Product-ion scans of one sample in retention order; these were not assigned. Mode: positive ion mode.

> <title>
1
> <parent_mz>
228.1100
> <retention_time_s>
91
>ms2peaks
114.9433 : 16;
168.2135 : 14;
182.1521 : 52;
183.0468 : 31;
185.1515 : 18;
186.2321 : 52;
187.1480 : 100;
193.0244 : 19;
210.0501 : 65;
211.1129 : 68
END

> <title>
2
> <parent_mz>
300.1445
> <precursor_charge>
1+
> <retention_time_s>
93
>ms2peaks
226.2692 : 22;
237.8167 : 62;
240.0867 : 10;
242.1705 : 10;
255.9916 : 13;
258.8651 : 57;
264.0869 : 15;
266.9773 : 9;
282.2000 : 95;
283.0690 : 100
END

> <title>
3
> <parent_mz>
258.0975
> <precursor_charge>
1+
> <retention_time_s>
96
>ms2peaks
112.0318 : 12;
165.1472 : 28;
171.1710 : 12;
188.0601 : 18;
198.0186 : 41;
200.0584 : 38;
215.1917 : 16;
216.9023 : 28;
240.2538 : 100;
241.2085 : 95
END

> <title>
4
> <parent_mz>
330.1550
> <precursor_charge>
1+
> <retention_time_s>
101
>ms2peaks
186.1554 : 47;
207.1443 : 20;
248.0825 : 34;
254.0474 : 22;
255.0410 : 24;
256.1266 : 18;
270.0417 : 42;
272.1751 : 40;
312.2637 : 59;
313.1569 : 100
END

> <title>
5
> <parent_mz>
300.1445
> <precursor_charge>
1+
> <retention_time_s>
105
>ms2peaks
187.0221 : 2;
229.0655 : 1;
240.1434 : 4;
242.1208 : 4;
256.0427 : 2;
258.9169 : 2;
272.1173 : 1;
282.2107 : 14;
283.3299 : 18;
300.1439 : 100
END

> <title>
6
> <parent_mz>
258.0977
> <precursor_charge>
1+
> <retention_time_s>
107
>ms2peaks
58.9872 : 28;
186.0967 : 66;
212.2476 : 37;
215.0289 : 51;
216.0784 : 34;
216.8971 : 41;
226.0633 : 33;
227.2581 : 63;
240.0809 : 56;
241.2273 : 100
END

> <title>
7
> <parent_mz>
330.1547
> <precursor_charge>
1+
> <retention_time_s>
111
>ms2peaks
101.1383 : 27;
145.0950 : 39;
186.1102 : 100;
248.0672 : 46;
254.1360 : 39;
271.3023 : 25;
289.0502 : 45;
311.3276 : 28;
312.2979 : 42;
313.2290 : 48
END

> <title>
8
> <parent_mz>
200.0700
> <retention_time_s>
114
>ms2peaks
139.9796 : 100;
142.0198 : 2;
154.0804 : 10;
158.0126 : 35;
158.9813 : 93;
165.0298 : 6;
181.0512 : 2;
182.1179 : 55
END

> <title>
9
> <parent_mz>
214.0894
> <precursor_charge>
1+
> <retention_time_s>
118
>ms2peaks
105.9997 : 15;
114.0076 : 16;
141.1411 : 12;
142.0332 : 6;
172.2124 : 22;
173.0784 : 8;
179.0919 : 15;
196.2105 : 100;
197.2411 : 25
END

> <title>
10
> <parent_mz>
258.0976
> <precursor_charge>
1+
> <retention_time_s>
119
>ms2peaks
169.1534 : 21;
190.2368 : 19;
197.1158 : 23;
197.9722 : 23;
216.9521 : 100;
222.0686 : 48;
225.9367 : 12;
235.7756 : 30;
240.0666 : 37;
241.2261 : 63
END

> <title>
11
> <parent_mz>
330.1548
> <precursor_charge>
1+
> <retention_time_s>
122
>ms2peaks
186.1367 : 100;
244.9877 : 30;
254.0810 : 31;
270.0041 : 49;
271.1004 : 24;
272.2092 : 37;
289.0344 : 39;
312.2130 : 60;
313.1775 : 40;
321.1824 : 29
END

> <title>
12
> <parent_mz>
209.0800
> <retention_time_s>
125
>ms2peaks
149.0403 : 100;
166.9976 : 44;
191.0565 : 72
END

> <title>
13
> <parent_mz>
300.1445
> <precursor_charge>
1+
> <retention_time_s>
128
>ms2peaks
115.0666 : 18;
160.2099 : 11;
169.1039 : 18;
226.2597 : 14;
241.8200 : 10;
244.2814 : 18;
257.9599 : 11;
259.0125 : 27;
262.2518 : 10;
283.2098 : 100
END

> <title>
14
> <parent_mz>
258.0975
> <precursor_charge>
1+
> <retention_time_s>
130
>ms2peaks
184.0679 : 20;
186.1611 : 23;
197.9850 : 23;
200.0318 : 23;
217.0584 : 57;
217.8632 : 15;
235.1007 : 12;
239.0951 : 25;
240.1215 : 100;
241.1441 : 51
END

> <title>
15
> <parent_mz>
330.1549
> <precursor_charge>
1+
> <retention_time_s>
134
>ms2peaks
186.1344 : 100;
244.9806 : 20;
251.9643 : 16;
270.1271 : 41;
272.1301 : 16;
288.8078 : 23;
293.2119 : 20;
303.0779 : 20;
312.2624 : 82;
313.1351 : 28
END

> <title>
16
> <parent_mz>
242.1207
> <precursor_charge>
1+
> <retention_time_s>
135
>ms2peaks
142.0440 : 23;
156.1382 : 13;
182.1512 : 44;
196.0936 : 13;
197.1991 : 45;
200.8347 : 24;
223.1037 : 34;
224.1231 : 100;
225.2743 : 24;
227.8597 : 15
END

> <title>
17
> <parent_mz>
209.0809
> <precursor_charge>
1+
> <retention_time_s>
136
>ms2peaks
148.9944 : 100;
163.1377 : 2;
167.0311 : 51;
191.0580 : 88
END

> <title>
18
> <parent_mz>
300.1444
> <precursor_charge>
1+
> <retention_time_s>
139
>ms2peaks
135.0999 : 6;
193.8592 : 3;
198.9707 : 6;
222.1411 : 8;
236.1992 : 3;
240.1893 : 5;
258.2694 : 4;
259.0218 : 4;
282.1369 : 27;
283.2060 : 100
END

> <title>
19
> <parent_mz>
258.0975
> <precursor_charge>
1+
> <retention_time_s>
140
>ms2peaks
104.0905 : 18;
126.0844 : 12;
128.1451 : 10;
184.1786 : 15;
216.2180 : 11;
216.9242 : 12;
226.1891 : 14;
240.2623 : 100;
241.2167 : 62;
242.9736 : 14
END

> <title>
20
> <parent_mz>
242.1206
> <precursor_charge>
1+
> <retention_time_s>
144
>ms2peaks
98.9193 : 9;
123.1633 : 12;
182.0337 : 82;
200.1080 : 18;
201.0712 : 11;
214.2710 : 18;
223.1329 : 70;
224.1060 : 100;
225.1833 : 27;
242.1169 : 13
END

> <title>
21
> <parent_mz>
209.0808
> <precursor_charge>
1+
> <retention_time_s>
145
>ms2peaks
149.0122 : 100;
167.0186 : 48;
191.0329 : 80
END

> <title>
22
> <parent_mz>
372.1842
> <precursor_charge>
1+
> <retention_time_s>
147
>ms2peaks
133.1148 : 33;
134.0667 : 17;
177.0931 : 40;
260.2949 : 13;
284.1992 : 25;
286.9828 : 24;
327.1948 : 61;
337.2622 : 12;
354.1619 : 30;
355.1588 : 100
END

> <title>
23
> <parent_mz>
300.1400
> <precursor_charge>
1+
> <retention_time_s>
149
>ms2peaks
106.1164 : 6;
168.0774 : 3;
218.0493 : 4;
242.1883 : 3;
258.0478 : 5;
259.1872 : 6;
277.1664 : 5;
282.2103 : 14;
283.1677 : 100
END

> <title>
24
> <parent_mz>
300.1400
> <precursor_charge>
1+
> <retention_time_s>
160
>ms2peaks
210.9530 : 11;
240.0812 : 6;
247.3073 : 5;
258.8569 : 6;
267.1035 : 8;
268.1199 : 6;
272.1190 : 8;
281.2988 : 11;
282.2353 : 25;
283.1597 : 100
END

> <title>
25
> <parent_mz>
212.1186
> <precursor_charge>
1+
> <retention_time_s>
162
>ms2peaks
94.1145 : 28;
119.0573 : 14;
132.9915 : 16;
152.1768 : 16;
153.1916 : 73;
177.1020 : 42;
179.9895 : 66;
184.2281 : 13;
194.0833 : 100;
195.1867 : 39
END

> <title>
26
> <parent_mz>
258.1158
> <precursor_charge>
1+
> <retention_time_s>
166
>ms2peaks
182.0974 : 20;
197.1454 : 15;
201.2561 : 18;
209.8289 : 15;
216.9333 : 73;
226.2708 : 29;
229.8560 : 33;
240.2763 : 63;
241.2512 : 100;
245.0399 : 18
END

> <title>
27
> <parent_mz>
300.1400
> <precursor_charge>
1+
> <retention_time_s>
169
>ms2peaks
106.1135 : 12;
115.0698 : 19;
200.1992 : 12;
225.2861 : 11;
237.8449 : 12;
240.0643 : 12;
241.2364 : 41;
262.9075 : 14;
282.2583 : 89;
283.2427 : 100
END

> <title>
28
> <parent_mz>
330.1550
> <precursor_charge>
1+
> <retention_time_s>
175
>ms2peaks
145.1539 : 37;
186.1632 : 100;
270.2011 : 31;
271.2018 : 31;
273.3221 : 17;
287.9531 : 34;
311.2831 : 43;
312.2195 : 56;
313.1868 : 38;
321.1855 : 34
END

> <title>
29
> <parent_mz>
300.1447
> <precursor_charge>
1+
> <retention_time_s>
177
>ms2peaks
165.1253 : 11;
199.0960 : 16;
203.1600 : 65;
221.1097 : 18;
238.9797 : 11;
256.0342 : 13;
258.9262 : 30;
268.1375 : 16;
282.3301 : 71;
283.2808 : 100
END

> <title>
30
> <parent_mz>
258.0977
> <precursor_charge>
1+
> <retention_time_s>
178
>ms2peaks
139.0441 : 13;
185.1852 : 19;
196.0817 : 11;
198.2030 : 28;
200.0310 : 30;
230.1817 : 12;
231.0355 : 32;
239.2629 : 13;
240.2961 : 96;
241.1804 : 100
END

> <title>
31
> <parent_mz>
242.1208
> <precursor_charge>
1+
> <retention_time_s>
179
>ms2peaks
138.0438 : 19;
167.1229 : 27;
182.2060 : 100;
198.0956 : 32;
200.1323 : 21;
200.9826 : 17;
212.1975 : 13;
219.1620 : 23;
224.1631 : 36;
225.1327 : 28
END

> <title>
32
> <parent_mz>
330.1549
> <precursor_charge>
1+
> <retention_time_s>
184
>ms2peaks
186.1053 : 70;
245.0728 : 15;
248.1501 : 22;
252.9199 : 22;
270.0891 : 50;
288.1312 : 15;
289.0241 : 27;
311.2878 : 21;
312.1374 : 100;
313.1844 : 93
END

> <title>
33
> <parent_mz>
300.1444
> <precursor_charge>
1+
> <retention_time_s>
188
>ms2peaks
149.1752 : 13;
228.0001 : 21;
240.1236 : 15;
242.2950 : 33;
244.2205 : 10;
254.2440 : 19;
255.1933 : 30;
258.9488 : 19;
282.1768 : 100;
283.0990 : 65
END

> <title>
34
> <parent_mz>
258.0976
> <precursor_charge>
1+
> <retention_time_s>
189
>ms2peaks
131.1149 : 26;
198.2214 : 46;
199.8727 : 33;
201.2205 : 26;
214.2492 : 41;
215.2251 : 62;
216.8388 : 100;
228.2284 : 57;
239.1520 : 29;
241.1746 : 29
END

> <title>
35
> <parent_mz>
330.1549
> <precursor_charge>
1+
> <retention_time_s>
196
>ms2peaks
186.1670 : 100;
244.8918 : 18;
248.0520 : 27;
270.3339 : 52;
272.2694 : 23;
279.0030 : 24;
284.2869 : 32;
289.0883 : 51;
312.2543 : 56;
313.2341 : 98
END

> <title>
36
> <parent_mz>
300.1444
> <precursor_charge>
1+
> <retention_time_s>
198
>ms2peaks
73.0406 : 21;
137.0511 : 18;
188.0832 : 17;
215.0287 : 23;
241.1880 : 18;
257.9187 : 15;
259.0251 : 22;
265.2518 : 26;
282.1572 : 92;
283.0539 : 100
END

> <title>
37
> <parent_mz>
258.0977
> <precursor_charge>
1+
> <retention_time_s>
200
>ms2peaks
147.1153 : 38;
182.0984 : 24;
202.1130 : 24;
215.0654 : 40;
216.0269 : 57;
216.8680 : 72;
222.1702 : 31;
230.2521 : 24;
240.0877 : 33;
241.2617 : 100
END

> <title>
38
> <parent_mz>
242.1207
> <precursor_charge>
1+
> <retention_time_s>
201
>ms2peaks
80.9576 : 33;
181.0657 : 36;
182.1140 : 40;
196.2046 : 62;
201.0397 : 100;
205.2088 : 39;
210.2054 : 30;
224.2021 : 80;
225.1722 : 41;
242.1243 : 72
END

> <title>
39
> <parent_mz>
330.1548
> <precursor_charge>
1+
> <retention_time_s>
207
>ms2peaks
185.9751 : 41;
248.0646 : 13;
253.1213 : 15;
269.9920 : 21;
272.0931 : 11;
287.9903 : 12;
311.1314 : 24;
312.1848 : 18;
313.1630 : 19;
330.1578 : 100
END

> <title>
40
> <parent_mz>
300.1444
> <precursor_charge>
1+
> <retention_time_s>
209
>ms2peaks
195.1602 : 33;
196.2505 : 34;
212.0835 : 15;
218.9709 : 16;
240.0759 : 25;
241.8640 : 13;
264.1652 : 16;
271.1712 : 17;
281.9827 : 23;
283.2644 : 100
END

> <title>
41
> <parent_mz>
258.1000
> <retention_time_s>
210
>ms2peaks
106.1278 : 12;
108.1231 : 18;
143.1161 : 24;
196.0397 : 13;
198.1547 : 12;
198.9779 : 29;
213.1841 : 24;
216.9486 : 100;
240.2714 : 61;
241.1691 : 51
END

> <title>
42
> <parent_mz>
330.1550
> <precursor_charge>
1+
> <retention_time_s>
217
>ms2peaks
186.1210 : 38;
187.1028 : 24;
245.0072 : 26;
270.0051 : 59;
270.9415 : 32;
272.2449 : 46;
285.9516 : 26;
288.9184 : 23;
312.2550 : 65;
313.1693 : 100
END

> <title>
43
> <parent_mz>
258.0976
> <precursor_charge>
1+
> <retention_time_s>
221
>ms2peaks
112.1542 : 42;
185.8332 : 54;
200.0549 : 46;
215.1531 : 92;
216.7823 : 100;
218.0736 : 36;
229.0322 : 44;
239.2096 : 68;
240.1444 : 67;
241.0949 : 65
END

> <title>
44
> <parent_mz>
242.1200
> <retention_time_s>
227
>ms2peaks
107.0798 : 21;
130.1421 : 16;
135.1579 : 14;
181.1572 : 27;
182.1784 : 100;
197.9473 : 16;
200.1263 : 40;
201.0123 : 27;
223.2207 : 20;
224.2354 : 70
END

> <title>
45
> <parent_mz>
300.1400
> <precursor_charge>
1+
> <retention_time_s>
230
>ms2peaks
165.2144 : 12;
194.1003 : 11;
213.1702 : 18;
239.9751 : 69;
240.9785 : 15;
249.2351 : 21;
258.1646 : 17;
258.9533 : 49;
282.1003 : 100;
283.1935 : 87
END

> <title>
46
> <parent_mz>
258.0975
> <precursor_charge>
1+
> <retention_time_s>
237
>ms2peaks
85.0820 : 8;
159.9320 : 12;
186.0697 : 37;
187.0452 : 10;
199.9522 : 8;
211.9138 : 19;
214.1702 : 7;
216.9716 : 100;
235.0316 : 7;
241.1748 : 53
END

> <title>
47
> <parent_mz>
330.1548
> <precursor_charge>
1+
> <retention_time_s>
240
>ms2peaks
145.1186 : 24;
186.0926 : 52;
250.9226 : 32;
253.9951 : 33;
269.8433 : 57;
272.2006 : 33;
288.9254 : 43;
311.3236 : 77;
312.2933 : 62;
313.1940 : 100
END

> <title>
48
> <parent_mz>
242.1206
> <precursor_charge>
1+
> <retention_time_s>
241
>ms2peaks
149.1020 : 11;
181.1162 : 26;
182.2150 : 100;
201.0021 : 38;
207.1246 : 13;
213.0204 : 12;
218.1443 : 11;
223.1964 : 15;
224.1212 : 34;
225.2498 : 74
END

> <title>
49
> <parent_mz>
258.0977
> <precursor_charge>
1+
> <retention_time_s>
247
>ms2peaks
167.8744 : 11;
173.1351 : 16;
186.1920 : 12;
195.1783 : 17;
198.0269 : 20;
216.0885 : 9;
216.9366 : 100;
223.1548 : 18;
240.1873 : 18;
241.0922 : 32
END

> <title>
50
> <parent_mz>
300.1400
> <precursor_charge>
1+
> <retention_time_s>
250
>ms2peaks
145.1002 : 15;
199.1327 : 23;
200.1060 : 17;
228.7505 : 17;
242.2097 : 23;
253.2011 : 18;
258.8860 : 100;
272.1663 : 16;
282.2688 : 63;
283.2853 : 73
END

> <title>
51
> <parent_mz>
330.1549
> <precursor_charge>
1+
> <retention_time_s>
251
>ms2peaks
186.1934 : 68;
207.1288 : 35;
254.0516 : 31;
268.3013 : 54;
270.7199 : 35;
272.1974 : 42;
288.8401 : 57;
295.1094 : 33;
312.3151 : 100;
313.1595 : 92
END

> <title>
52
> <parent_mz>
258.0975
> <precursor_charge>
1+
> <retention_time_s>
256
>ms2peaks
95.1337 : 26;
125.1080 : 8;
198.1276 : 100;
216.0287 : 21;
216.8685 : 46;
222.1497 : 18;
225.0697 : 26;
234.9454 : 29;
239.2334 : 13;
241.2523 : 65
END

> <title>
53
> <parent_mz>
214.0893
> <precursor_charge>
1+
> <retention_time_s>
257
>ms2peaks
120.1527 : 8;
142.1523 : 8;
157.0279 : 17;
163.1871 : 12;
172.1230 : 31;
173.1856 : 29;
196.2368 : 100
END

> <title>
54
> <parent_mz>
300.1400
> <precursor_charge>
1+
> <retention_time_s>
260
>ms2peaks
162.1001 : 12;
199.0776 : 8;
239.7484 : 15;
242.0041 : 29;
255.2051 : 9;
258.1763 : 12;
258.9812 : 54;
268.2213 : 16;
282.1439 : 100;
283.0520 : 56
END

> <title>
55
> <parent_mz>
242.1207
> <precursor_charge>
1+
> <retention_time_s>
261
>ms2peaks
71.0890 : 28;
169.1262 : 30;
182.1498 : 100;
183.1733 : 25;
196.1442 : 53;
201.0496 : 33;
210.1663 : 29;
219.0350 : 54;
223.2108 : 48;
224.1369 : 68
END

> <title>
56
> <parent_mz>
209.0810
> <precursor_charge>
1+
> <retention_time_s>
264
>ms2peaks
149.0221 : 100;
167.0075 : 54;
190.9714 : 81
END

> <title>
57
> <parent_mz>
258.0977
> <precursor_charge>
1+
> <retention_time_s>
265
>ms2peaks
151.1741 : 27;
168.1670 : 16;
186.0777 : 19;
198.0707 : 100;
200.0587 : 43;
212.2683 : 23;
215.0019 : 20;
216.9439 : 95;
240.2841 : 21;
241.2101 : 22
END

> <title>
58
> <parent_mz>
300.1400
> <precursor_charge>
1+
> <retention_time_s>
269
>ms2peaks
184.0854 : 8;
199.1092 : 12;
241.0041 : 23;
259.0594 : 12;
262.9318 : 11;
265.2585 : 7;
270.1750 : 14;
272.9530 : 8;
282.2219 : 100;
283.3426 : 62
END

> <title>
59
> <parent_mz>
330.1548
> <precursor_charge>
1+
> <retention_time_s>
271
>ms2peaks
186.0813 : 19;
251.9396 : 12;
258.1401 : 16;
268.2399 : 10;
270.1320 : 23;
272.1986 : 21;
288.9417 : 26;
312.2567 : 34;
313.2317 : 27;
330.1519 : 100
END

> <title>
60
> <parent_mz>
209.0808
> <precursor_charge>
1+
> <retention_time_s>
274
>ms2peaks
149.0030 : 100;
167.0329 : 48;
190.9883 : 76
END

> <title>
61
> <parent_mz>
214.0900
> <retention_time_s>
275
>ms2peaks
89.0229 : 20;
100.1157 : 54;
101.0922 : 20;
123.1030 : 16;
131.1336 : 28;
143.9815 : 32;
157.0018 : 100;
168.0373 : 62;
179.2290 : 98;
196.2090 : 60
END

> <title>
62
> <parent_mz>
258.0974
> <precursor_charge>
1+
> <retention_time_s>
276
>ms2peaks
174.0246 : 27;
186.1470 : 38;
198.0125 : 45;
198.9883 : 16;
199.9846 : 23;
216.1166 : 37;
216.9704 : 35;
222.9073 : 23;
240.2600 : 68;
241.0699 : 100
END

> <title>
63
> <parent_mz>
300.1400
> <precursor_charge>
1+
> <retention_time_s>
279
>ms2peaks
83.1179 : 13;
152.1230 : 12;
181.2265 : 23;
237.1090 : 17;
240.1616 : 58;
242.0568 : 17;
258.9804 : 100;
266.0588 : 13;
282.2342 : 28;
283.0061 : 70
END

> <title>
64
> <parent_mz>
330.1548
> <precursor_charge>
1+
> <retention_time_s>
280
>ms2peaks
145.1247 : 25;
186.0996 : 59;
267.2601 : 22;
268.3128 : 38;
269.8594 : 34;
288.8361 : 42;
311.3788 : 79;
312.1770 : 55;
313.1417 : 100;
316.6792 : 18
END

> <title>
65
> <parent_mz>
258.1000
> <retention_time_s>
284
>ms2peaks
135.0917 : 21;
140.1612 : 12;
142.0959 : 14;
198.0974 : 34;
199.0531 : 17;
215.0772 : 31;
216.8434 : 100;
234.8828 : 22;
239.1802 : 13;
241.2969 : 76
END

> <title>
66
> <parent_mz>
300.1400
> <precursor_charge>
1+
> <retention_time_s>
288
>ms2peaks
155.1965 : 16;
168.1796 : 34;
224.0637 : 21;
232.9357 : 11;
236.1913 : 17;
242.0757 : 16;
264.2736 : 31;
265.1927 : 18;
282.2266 : 71;
283.1345 : 100
END

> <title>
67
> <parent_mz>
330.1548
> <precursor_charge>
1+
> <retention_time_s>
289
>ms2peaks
186.2191 : 100;
187.1395 : 19;
249.0171 : 18;
267.2897 : 19;
269.9621 : 26;
272.2584 : 19;
288.9807 : 56;
311.2596 : 44;
312.3593 : 88;
313.2755 : 37
END

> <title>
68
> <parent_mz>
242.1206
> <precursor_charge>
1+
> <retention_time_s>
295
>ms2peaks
115.0256 : 28;
156.1538 : 66;
173.2214 : 38;
182.2299 : 100;
185.9681 : 27;
197.9626 : 35;
200.1042 : 79;
201.0478 : 63;
223.0351 : 61;
224.2432 : 93
END

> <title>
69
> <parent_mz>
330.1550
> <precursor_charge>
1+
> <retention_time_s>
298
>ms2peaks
185.9854 : 13;
253.9685 : 10;
268.2177 : 9;
270.3166 : 16;
272.0000 : 7;
288.7836 : 19;
311.2859 : 11;
312.2747 : 20;
313.2219 : 18;
330.1521 : 100
END

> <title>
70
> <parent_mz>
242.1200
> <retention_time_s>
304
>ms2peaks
82.9964 : 14;
130.1740 : 22;
167.1840 : 25;
182.1639 : 62;
183.2010 : 18;
196.1269 : 64;
200.1898 : 21;
201.0583 : 35;
224.2653 : 100;
225.1880 : 21
END

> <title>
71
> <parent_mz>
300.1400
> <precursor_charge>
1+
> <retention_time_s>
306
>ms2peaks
186.0724 : 40;
198.9829 : 43;
214.0404 : 43;
225.1171 : 54;
226.0415 : 31;
236.1304 : 37;
242.1912 : 90;
258.9608 : 75;
265.2434 : 38;
282.1811 : 100
END

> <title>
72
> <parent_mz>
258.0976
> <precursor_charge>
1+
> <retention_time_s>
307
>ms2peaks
111.1182 : 8;
158.1078 : 19;
186.8906 : 49;
197.9289 : 20;
200.0550 : 23;
216.9346 : 84;
224.2719 : 9;
233.9086 : 9;
240.1921 : 100;
241.0851 : 63
END

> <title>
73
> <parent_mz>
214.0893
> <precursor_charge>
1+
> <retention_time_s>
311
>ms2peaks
98.0791 : 19;
127.0229 : 16;
128.1374 : 14;
168.1970 : 22;
171.1524 : 25;
173.1266 : 100;
182.9944 : 17;
189.1458 : 20;
196.2008 : 78;
197.0625 : 73
END

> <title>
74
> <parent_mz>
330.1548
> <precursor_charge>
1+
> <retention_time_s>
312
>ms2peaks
186.1919 : 100;
248.0825 : 40;
270.0978 : 75;
270.9803 : 44;
288.9203 : 43;
294.1401 : 39;
295.2676 : 41;
311.2507 : 69;
312.1961 : 72;
313.2523 : 84
END

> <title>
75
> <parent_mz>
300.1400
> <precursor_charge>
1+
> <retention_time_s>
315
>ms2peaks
128.9983 : 8;
142.1789 : 20;
200.1564 : 17;
240.1795 : 21;
241.9950 : 10;
257.8931 : 16;
259.0249 : 9;
282.2784 : 22;
283.1957 : 100;
290.9890 : 13
END

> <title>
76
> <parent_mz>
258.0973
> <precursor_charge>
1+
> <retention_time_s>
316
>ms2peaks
159.9939 : 23;
186.1428 : 30;
197.8463 : 18;
199.0154 : 34;
215.0931 : 30;
216.0547 : 18;
217.0671 : 100;
218.9455 : 25;
240.2151 : 87;
241.1617 : 42
END

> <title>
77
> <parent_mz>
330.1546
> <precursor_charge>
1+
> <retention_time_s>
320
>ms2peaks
145.0721 : 38;
186.1069 : 100;
269.2175 : 40;
270.1967 : 85;
271.2131 : 42;
272.2325 : 48;
284.3128 : 40;
289.1503 : 43;
312.3153 : 98;
313.1891 : 56
END

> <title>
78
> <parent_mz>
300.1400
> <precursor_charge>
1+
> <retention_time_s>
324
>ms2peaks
156.9131 : 10;
167.9986 : 21;
199.0768 : 11;
240.2561 : 93;
254.2574 : 19;
258.0784 : 11;
259.1231 : 14;
277.0645 : 13;
282.3045 : 100;
283.2749 : 21
END

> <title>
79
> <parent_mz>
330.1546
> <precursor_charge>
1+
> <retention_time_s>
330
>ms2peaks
186.1059 : 76;
258.0906 : 32;
269.1424 : 26;
270.3108 : 46;
272.2347 : 53;
273.9248 : 31;
289.0152 : 54;
311.2976 : 51;
312.2239 : 72;
313.0982 : 100
END

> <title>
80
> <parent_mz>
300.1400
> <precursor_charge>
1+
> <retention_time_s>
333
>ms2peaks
169.0457 : 24;
199.0861 : 22;
240.1328 : 72;
241.0932 : 17;
254.2433 : 24;
264.3075 : 20;
281.7153 : 28;
282.3510 : 88;
283.3002 : 100;
284.0408 : 26
END

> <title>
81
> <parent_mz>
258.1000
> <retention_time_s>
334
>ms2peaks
179.1088 : 10;
195.1916 : 8;
198.0684 : 40;
199.0002 : 10;
200.2094 : 12;
213.8554 : 13;
216.9636 : 100;
235.2153 : 14;
240.2667 : 43;
241.1544 : 77
END

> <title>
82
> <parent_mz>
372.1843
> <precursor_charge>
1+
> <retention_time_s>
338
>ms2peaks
242.2608 : 26;
287.0549 : 35;
312.0876 : 32;
313.1483 : 30;
328.1272 : 33;
331.0448 : 53;
337.0453 : 35;
354.1023 : 100;
355.2475 : 62;
356.2245 : 30
END

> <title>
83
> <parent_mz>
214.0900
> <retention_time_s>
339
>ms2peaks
81.0899 : 11;
136.1688 : 16;
153.1762 : 32;
157.1147 : 26;
169.7876 : 21;
173.1778 : 8;
186.0089 : 53;
196.2048 : 100;
197.0881 : 24
END

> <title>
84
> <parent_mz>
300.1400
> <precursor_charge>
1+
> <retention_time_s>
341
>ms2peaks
89.1186 : 14;
200.0975 : 22;
214.2138 : 20;
240.2780 : 100;
254.0841 : 22;
256.0704 : 14;
259.0501 : 44;
282.3327 : 15;
283.2975 : 66;
284.1949 : 14
END

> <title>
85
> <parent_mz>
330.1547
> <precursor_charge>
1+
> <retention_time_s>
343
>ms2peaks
145.1316 : 34;
186.1015 : 75;
248.0567 : 29;
268.2545 : 64;
270.1548 : 74;
271.2594 : 37;
289.0320 : 43;
311.2417 : 67;
312.2951 : 80;
313.1482 : 100
END

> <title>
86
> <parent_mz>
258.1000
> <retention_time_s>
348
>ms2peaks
150.1311 : 33;
198.0600 : 21;
199.0333 : 20;
200.0201 : 31;
216.1263 : 50;
216.8507 : 59;
234.9030 : 31;
240.1133 : 100;
241.1200 : 66;
242.7747 : 34
END

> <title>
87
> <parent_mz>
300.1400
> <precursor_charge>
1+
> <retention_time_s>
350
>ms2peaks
83.0073 : 27;
200.1103 : 21;
211.1321 : 21;
215.0316 : 21;
236.0844 : 36;
240.0578 : 19;
242.0661 : 32;
258.9232 : 100;
282.0696 : 67;
283.2529 : 71
END

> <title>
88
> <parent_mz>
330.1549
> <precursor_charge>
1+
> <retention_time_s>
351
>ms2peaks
186.1716 : 92;
187.1865 : 44;
254.2951 : 45;
255.2341 : 50;
268.2954 : 83;
270.0352 : 77;
272.1756 : 64;
288.9427 : 59;
312.3851 : 97;
313.2487 : 100
END

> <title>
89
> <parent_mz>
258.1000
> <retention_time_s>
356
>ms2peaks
129.0906 : 20;
186.1072 : 32;
196.9249 : 32;
198.1493 : 58;
200.0924 : 22;
216.1261 : 27;
216.9307 : 73;
230.2175 : 24;
240.2863 : 22;
241.1356 : 100
END

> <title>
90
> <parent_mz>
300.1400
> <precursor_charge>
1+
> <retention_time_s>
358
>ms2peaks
157.1977 : 26;
199.1173 : 26;
240.1295 : 31;
241.1325 : 40;
258.2698 : 56;
259.1783 : 62;
272.2061 : 36;
277.2275 : 43;
282.1812 : 34;
283.2469 : 100
END

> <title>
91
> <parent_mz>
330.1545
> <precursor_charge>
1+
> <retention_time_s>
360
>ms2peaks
101.0993 : 19;
186.0428 : 37;
187.0688 : 22;
245.0575 : 16;
248.1309 : 27;
273.1283 : 15;
281.3398 : 17;
288.9099 : 22;
312.2177 : 100;
313.1752 : 94
END

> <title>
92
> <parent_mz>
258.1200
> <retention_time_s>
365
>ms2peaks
83.0972 : 20;
137.1734 : 17;
171.1421 : 22;
184.1040 : 19;
199.9390 : 18;
201.1319 : 17;
217.1098 : 46;
234.8884 : 37;
240.2055 : 66;
241.1881 : 100
END

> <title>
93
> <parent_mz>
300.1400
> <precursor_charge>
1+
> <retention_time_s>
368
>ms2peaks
100.0587 : 40;
113.0455 : 28;
240.0843 : 100;
241.8789 : 49;
247.0935 : 41;
254.1409 : 50;
258.9866 : 51;
269.8297 : 38;
277.0308 : 30;
282.0861 : 75
END

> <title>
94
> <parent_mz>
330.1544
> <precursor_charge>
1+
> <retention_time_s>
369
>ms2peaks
145.1148 : 27;
186.0344 : 100;
245.0276 : 18;
247.9354 : 24;
268.2207 : 33;
269.2621 : 45;
270.1978 : 23;
311.3534 : 60;
312.2379 : 48;
313.0627 : 55
END

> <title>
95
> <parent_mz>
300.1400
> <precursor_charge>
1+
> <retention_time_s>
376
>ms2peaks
98.0604 : 7;
138.1812 : 8;
168.1223 : 9;
200.8501 : 6;
210.0264 : 10;
240.1538 : 19;
241.2288 : 100;
258.9214 : 30;
265.1777 : 7;
283.2209 : 14
END

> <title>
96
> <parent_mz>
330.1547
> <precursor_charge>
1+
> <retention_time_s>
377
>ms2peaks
85.0649 : 24;
186.1485 : 100;
258.2462 : 29;
268.0458 : 72;
271.1612 : 32;
272.2203 : 60;
283.1758 : 24;
288.8186 : 58;
312.2831 : 97;
313.2288 : 49
END

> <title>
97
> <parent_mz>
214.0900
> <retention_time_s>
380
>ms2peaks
81.0086 : 30;
115.9239 : 57;
132.0260 : 74;
147.9848 : 44;
152.0948 : 31;
157.1952 : 47;
158.1255 : 100;
171.1100 : 16;
172.9942 : 93;
196.0348 : 34
END

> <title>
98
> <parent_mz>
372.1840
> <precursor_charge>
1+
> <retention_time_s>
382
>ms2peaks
186.0541 : 5;
268.1829 : 5;
269.2566 : 7;
286.8973 : 4;
312.1493 : 5;
329.0933 : 6;
330.8211 : 12;
354.3895 : 23;
355.9962 : 100;
372.1850 : 80
END

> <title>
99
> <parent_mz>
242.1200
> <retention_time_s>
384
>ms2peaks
177.1752 : 24;
181.0295 : 24;
182.1216 : 82;
184.1078 : 27;
195.2164 : 29;
200.9810 : 46;
205.2223 : 65;
223.1911 : 23;
224.2484 : 100;
225.1351 : 41
END

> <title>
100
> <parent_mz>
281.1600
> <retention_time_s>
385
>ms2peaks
104.9896 : 24;
149.0184 : 10;
151.1256 : 13;
193.1511 : 10;
205.0018 : 11;
206.1041 : 52;
207.1734 : 100;
221.0102 : 12;
245.2368 : 10;
263.1613 : 56
END

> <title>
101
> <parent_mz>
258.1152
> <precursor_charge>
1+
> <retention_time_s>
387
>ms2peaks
105.9563 : 16;
174.1712 : 25;
189.1647 : 17;
197.9599 : 42;
215.9955 : 26;
216.9739 : 100;
218.0876 : 25;
226.1846 : 33;
240.2379 : 79;
241.2013 : 88
END

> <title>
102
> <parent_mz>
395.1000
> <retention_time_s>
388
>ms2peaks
238.9455 : 34;
264.9797 : 21;
282.7985 : 6;
295.0372 : 33;
334.8302 : 10;
337.1775 : 7;
339.0173 : 100;
376.4279 : 5;
377.2815 : 26;
378.3416 : 5
END

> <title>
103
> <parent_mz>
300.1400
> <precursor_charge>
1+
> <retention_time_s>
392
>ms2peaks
169.0219 : 9;
185.1313 : 4;
200.0327 : 13;
215.0177 : 14;
240.0258 : 29;
258.9062 : 6;
260.2754 : 10;
263.8364 : 24;
282.1887 : 100;
283.1733 : 40
END

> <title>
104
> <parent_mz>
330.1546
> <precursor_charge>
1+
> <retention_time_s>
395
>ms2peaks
145.0979 : 33;
186.1294 : 100;
242.0482 : 35;
248.0463 : 30;
254.1185 : 39;
270.2259 : 91;
288.9128 : 60;
311.2401 : 79;
312.1081 : 52;
313.1692 : 87
END

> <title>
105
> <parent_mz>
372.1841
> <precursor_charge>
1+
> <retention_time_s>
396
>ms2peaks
259.1132 : 25;
260.1065 : 23;
268.1577 : 26;
269.2692 : 28;
282.0244 : 23;
312.0164 : 71;
353.3068 : 23;
354.2086 : 100;
355.2148 : 64;
356.1082 : 24
END

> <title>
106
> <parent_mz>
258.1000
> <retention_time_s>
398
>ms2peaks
81.0962 : 12;
198.0266 : 41;
200.0470 : 18;
212.1516 : 17;
215.0163 : 15;
217.0946 : 43;
236.2516 : 14;
239.2846 : 18;
240.1036 : 32;
241.1006 : 100
END

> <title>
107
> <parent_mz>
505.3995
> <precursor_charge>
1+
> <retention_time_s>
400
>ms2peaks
385.2583 : 52;
423.0505 : 40;
445.1010 : 100;
447.1586 : 44;
461.0084 : 32;
469.1102 : 28;
486.7801 : 30;
487.4510 : 99;
488.3322 : 64;
496.7832 : 29
END

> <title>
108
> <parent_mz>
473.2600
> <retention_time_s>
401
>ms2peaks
320.9281 : 26;
339.2510 : 19;
390.8463 : 29;
412.9857 : 88;
413.8388 : 30;
415.0045 : 95;
454.6877 : 54;
455.3816 : 75;
456.3395 : 100;
464.8481 : 23
END

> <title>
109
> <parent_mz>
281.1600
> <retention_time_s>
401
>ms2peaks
95.0858 : 4;
104.9920 : 100;
109.1003 : 6;
149.0231 : 7;
150.0261 : 10;
151.0280 : 12;
164.9205 : 8;
254.9449 : 6;
263.2361 : 5;
281.1604 : 12
END

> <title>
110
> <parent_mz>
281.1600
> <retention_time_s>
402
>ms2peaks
105.0320 : 21;
149.0753 : 9;
151.1061 : 14;
205.2025 : 21;
206.0663 : 25;
207.0722 : 100;
223.0323 : 9;
245.1879 : 12;
263.2124 : 43;
264.2288 : 9
END

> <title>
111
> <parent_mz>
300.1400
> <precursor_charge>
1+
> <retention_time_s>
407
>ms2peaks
140.1807 : 34;
182.1173 : 13;
240.0968 : 92;
240.9804 : 16;
245.1047 : 21;
254.0248 : 21;
258.0765 : 24;
258.9647 : 29;
267.1319 : 17;
282.1727 : 100
END

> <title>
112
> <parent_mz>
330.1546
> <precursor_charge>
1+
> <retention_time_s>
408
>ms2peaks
186.1151 : 91;
231.8088 : 18;
253.8879 : 37;
256.1192 : 18;
270.0185 : 59;
272.1694 : 38;
288.8451 : 45;
311.1844 : 46;
312.1807 : 100;
313.2590 : 56
END

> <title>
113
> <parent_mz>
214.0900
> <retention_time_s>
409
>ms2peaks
57.9792 : 5;
121.1619 : 7;
138.1040 : 38;
139.1094 : 29;
156.1048 : 29;
171.1511 : 23;
173.0590 : 82;
196.1071 : 100;
197.2495 : 18
END

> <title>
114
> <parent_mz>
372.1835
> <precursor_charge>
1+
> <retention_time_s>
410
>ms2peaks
110.8594 : 46;
133.1477 : 32;
159.0932 : 27;
177.1862 : 28;
283.2822 : 54;
311.7142 : 86;
314.2961 : 31;
327.3316 : 53;
331.0298 : 55;
355.2997 : 100
END

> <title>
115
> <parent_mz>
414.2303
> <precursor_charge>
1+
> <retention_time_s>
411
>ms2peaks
116.0526 : 1;
171.0053 : 1;
172.1156 : 1;
189.0160 : 1;
301.1407 : 5;
302.1438 : 1;
414.2309 : 100
END

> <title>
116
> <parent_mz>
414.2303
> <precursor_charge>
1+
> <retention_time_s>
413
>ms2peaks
263.0974 : 19;
301.1874 : 46;
302.1746 : 12;
353.8554 : 13;
356.6529 : 17;
357.3152 : 12;
377.9897 : 11;
395.3589 : 22;
396.3423 : 48;
397.3383 : 100
END

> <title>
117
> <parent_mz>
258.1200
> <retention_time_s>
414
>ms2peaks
83.0046 : 23;
129.0155 : 24;
135.0430 : 19;
182.1770 : 27;
198.0536 : 53;
199.0293 : 18;
199.9124 : 43;
216.9698 : 100;
240.2346 : 100;
241.2290 : 69
END

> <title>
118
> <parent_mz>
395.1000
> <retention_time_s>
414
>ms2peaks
105.0332 : 30;
149.0231 : 30;
189.0054 : 11;
238.9846 : 100;
256.9952 : 26;
264.9638 : 88;
282.9744 : 27;
295.0475 : 13;
339.0368 : 21;
395.0993 : 32
END

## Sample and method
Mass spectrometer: LTQ Velos ETD
Run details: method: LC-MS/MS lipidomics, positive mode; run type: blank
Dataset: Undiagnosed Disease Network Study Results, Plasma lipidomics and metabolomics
